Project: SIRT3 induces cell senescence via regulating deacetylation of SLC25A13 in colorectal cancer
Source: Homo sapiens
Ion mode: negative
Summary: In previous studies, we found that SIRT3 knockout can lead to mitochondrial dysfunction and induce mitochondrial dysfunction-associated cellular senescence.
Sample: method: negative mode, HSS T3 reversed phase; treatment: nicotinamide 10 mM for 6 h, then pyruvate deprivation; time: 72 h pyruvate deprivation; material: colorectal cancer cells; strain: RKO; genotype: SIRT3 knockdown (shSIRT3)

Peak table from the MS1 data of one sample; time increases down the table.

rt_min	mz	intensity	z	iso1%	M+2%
13.73	125.8712	2.1e5	-	-	-
13.73	216.8879	2.1e5	-	-	-
13.73	244.8956	1.6e5	-	-	-
13.74	259.8764	2.1e6	-	-	-
13.74	286.8955	1.6e6	-	-	-
13.74	251.8447	1.5e6	-	-	-
13.74	224.9199	1.4e6	-	-	-
13.74	232.8573	1.4e6	-	-	-
13.74	269.9053	1.2e6	-	-	-
13.74	241.9103	1.2e6	-	-	-
13.74	278.8636	1.0e6	-	-	-
13.74	234.8544	1.0e6	-	-	-
13.74	258.9004	9.1e5	-	-	-
13.74	261.8735	7.1e5	-	-	-
13.74	231.8814	6.6e5	-	-	-
13.74	244.8833	4.4e5	-	-	-
13.74	206.8594	2.5e5	-	-	-
13.74	295.8300	2.2e5	-	-	-
13.74	324.8331	2.2e5	-	-	-
13.74	110.0341	1.9e5	-	-	-
13.74	278.8518	1.5e5	-	-	-
13.76	134.8927	2.0e6	-	-	-
13.76	100.9317	2.0e6	-	-	-
13.76	222.8284	1.7e6	-	-	-
13.76	224.8255	1.6e6	-	-	-
13.76	307.8427	1.0e6	-	-	-
13.76	226.8226	5.8e5	-	-	-
13.76	278.8399	5.2e5	-	-	-
13.76	235.8426	3.5e5	-	-	-
13.76	268.8112	3.0e5	-	-	-
13.76	204.8622	3.0e5	-	-	-
13.76	201.9047	2.6e5	-	-	-
13.76	233.8422	2.1e5	-	-	-
13.78	116.9192	1.8e6	-	-	-
13.78	288.8576	6.7e5	-	-	-
13.78	116.9217	6.1e5	-	-	-
13.78	157.8612	5.4e5	-	-	-
13.78	174.9246	5.2e5	-	-	-
13.78	129.9344	4.6e5	-	-	-
13.78	494.7876	4.1e5	-	-	-
13.78	358.8396	2.7e5	-	-	-
13.78	466.7925	2.3e5	-	-	-
13.78	254.9899	2.2e5	-	-	-
13.78	164.8958	2.2e5	-	-	-
13.79	163.8956	1.7e6	-	-	-
13.79	132.9216	1.2e6	-	-	-
13.79	209.8323	1.1e6	-	-	-
13.79	280.8236	7.7e5	-	-	-
13.79	201.8004	5.3e5	-	-	-
13.79	362.7823	5.3e5	-	-	-
13.79	165.8927	5.2e5	-	-	-
13.79	162.8372	4.1e5	-	-	-
13.79	153.8667	4.1e5	-	-	-
13.79	203.8433	3.9e5	-	-	-
13.79	160.8401	3.8e5	-	-	-
13.79	241.7920	3.8e5	-	-	-
13.79	155.8638	3.1e5	-	-	-
13.79	193.8140	2.9e5	-	-	-
13.79	243.7891	2.8e5	-	-	-
13.79	171.9299	2.8e5	-	-	-
13.79	208.8236	2.0e5	-	-	-
13.79	294.8294	2.0e5	-	-	-
13.79	263.7711	1.7e5	-	-	-
13.81	251.8209	5.3e5	-	-	-
13.81	403.7851	2.6e5	-	-	-
13.81	282.8208	2.4e5	-	-	-
13.81	228.8524	2.3e5	-	-	-
13.81	305.7638	2.2e5	-	-	-
13.81	253.8180	2.1e5	-	-	-
13.81	307.7609	2.0e5	3	63	-
13.81	784.1463	1.5e5	-	-	-
13.82	234.8185	1.5e6	-	-	-
13.82	136.8897	1.2e6	-	-	-
13.82	295.7349	1.1e6	-	-	-
13.82	333.7793	8.6e5	-	-	-
13.82	189.8493	8.3e5	-	-	-
13.82	246.8852	6.4e5	-	-	-
13.82	244.8474	5.8e5	-	-	-
13.82	306.7485	5.8e5	-	-	-
13.82	236.8157	5.4e5	-	-	-
13.82	341.7173	5.0e5	-	-	-
13.82	171.9690	4.9e5	-	-	-
13.82	101.9319	4.8e5	-	-	-
13.82	414.7076	4.3e5	-	-	-
13.82	320.7732	3.4e5	-	-	-
13.82	283.7802	3.3e5	-	-	-
13.82	434.7129	3.3e5	-	-	-
13.82	184.9143	3.2e5	-	-	-
13.82	318.8153	2.9e5	-	-	-
13.82	285.7796	2.8e5	-	-	-
13.82	308.7465	2.8e5	-	-	-
13.82	198.8629	2.7e5	-	-	-
13.82	606.0717	2.7e5	-	-	-
13.82	255.8607	2.5e5	-	-	-
13.82	172.8617	2.3e5	-	-	-
13.82	323.7510	2.3e5	-	-	-
13.82	183.9326	2.2e5	-	-	-
13.82	220.8477	2.1e5	-	-	-
13.82	98.9372	2.1e5	-	-	-
13.82	215.8445	1.9e5	-	-	-
13.82	132.8983	1.8e5	-	-	-
13.82	384.7645	1.8e5	-	-	-
13.82	125.9270	1.8e5	-	-	-
13.82	420.7876	1.7e5	-	-	-
13.82	157.8992	1.5e5	-	-	-
13.82	135.9691	1.5e5	-	-	-
13.84	257.8553	2.0e6	-	-	-
13.84	199.8493	2.0e6	1	22	23
13.84	113.9244	1.6e6	-	-	-
13.84	297.7319	1.6e6	-	-	-
13.84	287.7745	1.4e6	1	29	-
13.84	314.7828	1.4e6	-	-	-
13.84	145.9218	1.3e6	1	10	-
13.84	256.8450	1.0e6	1	29	-
13.84	387.6995	9.6e5	-	-	-
13.84	100.9240	9.2e5	-	-	-
13.84	299.7290	8.2e5	-	-	-
13.84	212.9093	7.1e5	-	-	-
13.84	259.8546	7.0e5	-	-	-
13.84	357.7802	7.0e5	-	-	-
13.84	142.9271	6.4e5	-	-	-
13.84	233.8546	5.8e5	-	-	-
13.84	361.7748	5.1e5	-	-	-
13.84	433.7042	5.1e5	-	-	-
13.84	135.8928	4.8e5	-	-	-
13.84	258.8553	4.6e5	-	-	-
13.84	406.6732	4.4e5	-	-	-
13.84	378.7769	4.1e5	-	-	-
13.84	97.9294	3.8e5	-	-	-
13.84	423.6763	3.7e5	-	-	-
13.84	205.8596	3.7e5	-	-	-
13.84	191.8447	3.6e5	-	-	-
13.84	296.8186	3.3e5	-	-	-
13.84	335.9107	3.3e5	-	-	-
13.84	388.7984	3.2e5	-	-	-
13.84	275.8228	3.1e5	-	-	-
13.84	272.7870	3.1e5	-	-	-
13.84	273.8260	3.0e5	-	-	-
13.84	315.7818	2.9e5	-	-	-
13.84	174.8622	2.7e5	-	-	-
13.84	264.8582	2.6e5	-	-	-
13.84	133.9217	2.4e5	-	-	-
13.84	243.7539	2.3e5	-	-	-
13.84	381.7851	2.2e5	-	-	-
13.84	322.7537	2.2e5	-	-	-
13.84	241.7566	2.1e5	-	-	-
13.84	329.8371	2.0e5	-	-	-
13.84	374.7827	1.8e5	-	-	-
13.84	350.7703	1.7e5	-	-	-
13.86	121.0276	1.5e6	-	-	-
13.86	246.8626	7.0e5	-	-	-
13.86	333.7680	6.2e5	-	-	-
13.86	379.7851	5.3e5	-	-	-
13.86	188.8568	3.7e5	-	-	-
13.86	162.9120	3.4e5	-	-	-
13.86	364.7823	3.3e5	-	-	-
13.86	206.8230	2.9e5	-	-	-
13.86	407.7794	2.8e5	-	-	-
13.86	324.7510	2.8e5	-	-	-
13.86	262.8575	2.6e5	-	-	-
13.86	269.2111	1.7e5	-	-	-
13.86	220.8128	1.7e5	-	-	-
13.87	134.0453	1.9e6	-	-	-
13.87	249.8476	9.7e5	-	-	-
13.87	259.8765	7.3e5	-	-	-
13.87	251.8447	6.7e5	-	-	-
13.87	261.8734	2.4e5	-	-	-
13.87	258.9006	1.8e5	-	-	-
13.89	232.8573	7.1e5	-	-	-
13.90	231.8814	3.1e5	-	-	-
13.90	204.8622	1.8e5	-	-	-
13.90	177.8430	1.7e5	-	-	-
13.92	159.8583	3.5e5	-	-	-
13.92	179.8401	1.9e5	-	-	-
13.92	93.0075	1.7e5	-	-	-
13.94	631.9359	1.1e6	1	34	-
13.94	315.9682	2.3e5	-	-	-
13.94	146.9641	2.1e5	-	-	-
13.94	213.8717	1.6e5	-	-	-
13.94	125.8712	1.5e5	-	-	-
13.95	340.8524	2.4e5	-	-	-
13.95	113.9871	1.6e5	-	-	-
13.99	103.9183	2.1e6	-	-	-
13.99	148.0498	2.2e5	-	-	-
14.00	136.0498	4.2e5	-	-	-
14.00	122.0341	3.3e5	-	-	-
14.00	325.8528	1.9e5	-	-	-
14.02	107.0232	4.3e5	-	-	-
14.02	123.0181	2.6e5	-	-	-
14.02	92.0235	2.1e5	-	-	-
14.02	127.0494	1.6e5	-	-	-
14.04	98.9472	2.8e5	-	-	-
14.04	134.0341	2.6e5	-	-	-
14.04	140.0447	2.5e5	-	-	-
14.04	152.0447	2.4e5	-	-	-
14.05	164.0448	2.5e5	-	-	-
14.05	180.0398	1.6e5	-	-	-
14.08	96.0072	4.5e5	-	-	-
14.08	108.0184	2.0e5	-	-	-
14.08	138.0290	1.8e5	-	-	-
14.10	84.0072	9.2e5	-	-	-
14.10	125.0338	5.7e5	-	-	-
14.10	141.0287	5.6e5	-	-	-
14.10	113.0338	5.2e5	-	-	-
14.10	86.0229	3.5e5	-	-	-
14.12	139.0131	2.0e5	-	-	-
14.13	129.0286	2.7e5	-	-	-
14.13	155.0444	2.4e5	-	-	-
14.15	96.9677	1.4e6	-	-	-
14.18	130.0127	2.1e5	-	-	-
14.22	101.0225	1.8e6	-	-	-
14.22	208.9296	1.6e5	-	-	-
14.35	118.0127	1.9e5	-	-	-
14.36	103.9183	1.8e6	-	-	-
14.36	101.0225	1.8e6	-	-	-
14.36	96.9677	1.3e6	-	-	-
14.36	103.0018	2.0e5	-	-	-
14.43	96.9677	1.3e6	-	-	-
14.45	116.9266	2.0e6	-	-	-
14.55	103.9183	1.8e6	-	-	-
14.56	134.0453	1.7e6	-	-	-
14.56	91.0018	1.3e6	-	-	-
14.58	131.0331	8.6e5	-	-	-
14.73	96.9677	1.2e6	-	-	-
14.75	131.0331	9.0e5	-	-	-
